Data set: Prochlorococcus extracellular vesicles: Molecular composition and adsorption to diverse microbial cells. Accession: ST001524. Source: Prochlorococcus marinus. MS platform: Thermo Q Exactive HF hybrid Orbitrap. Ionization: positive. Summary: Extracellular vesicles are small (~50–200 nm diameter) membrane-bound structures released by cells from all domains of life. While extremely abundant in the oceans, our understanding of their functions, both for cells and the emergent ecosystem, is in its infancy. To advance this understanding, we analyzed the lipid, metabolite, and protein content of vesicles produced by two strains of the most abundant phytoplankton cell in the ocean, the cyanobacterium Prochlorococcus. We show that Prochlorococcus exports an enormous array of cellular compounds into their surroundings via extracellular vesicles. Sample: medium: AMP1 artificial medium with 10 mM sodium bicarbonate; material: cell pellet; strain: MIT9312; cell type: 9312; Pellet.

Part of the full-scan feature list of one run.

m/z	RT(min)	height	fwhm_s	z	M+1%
847.125	12.07	1.1e5	6	-	-
502.083	12.09	3.7e5	11	1	42
475.121	12.09	2.7e5	6	2	85
571.120	12.09	2.5e5	6	2	80
678.101	12.09	2.5e5	10	-	-
560.133	12.09	2.2e5	6	2	70
359.148	12.09	2.2e5	14	-	-
508.088	12.09	2.1e5	8	-	-
146.082	12.09	2.0e5	20	-	-
649.136	12.09	1.9e5	10	-	-
559.633	12.09	1.6e5	7	-	-
781.213	12.09	1.5e5	9	-	-
98.061	12.09	1.4e5	57	-	-
782.212	12.09	1.4e5	4	-	-
206.102	12.09	1.3e5	7	-	-
112.040	12.09	1.2e5	13	-	-
401.594	12.09	1.2e5	5	-	-
497.594	12.09	1.2e5	7	-	-
686.093	12.09	1.2e5	6	-	-
412.579	12.09	1.1e5	3	-	-
355.042	12.09	1.0e5	12	-	-
336.053	12.10	1.7e5	12	-	-
398.041	12.10	1.6e5	14	-	-
693.076	12.10	1.2e5	9	-	-
274.090	12.10	1.1e5	5	-	-
111.069	12.10	9.6e4	6	-	-
276.101	12.10	9.1e4	13	-	-
207.079	12.10	8.6e4	15	-	-
421.130	12.10	8.1e4	6	-	-
234.039	12.10	5.9e4	7	-	-
248.113	12.12	3.2e5	13	-	-
486.607	12.12	1.5e5	6	-	-
570.619	12.12	1.4e5	3	-	-
487.607	12.12	8.6e4	8	-	-
361.047	12.12	8.1e4	12	-	-
120.066	12.12	7.4e4	18	-	-
202.090	12.12	7.2e4	25	-	-
168.069	12.12	6.6e4	21	-	-
292.063	12.13	4.5e5	21	1	27
102.128	12.13	3.9e5	634	-	-
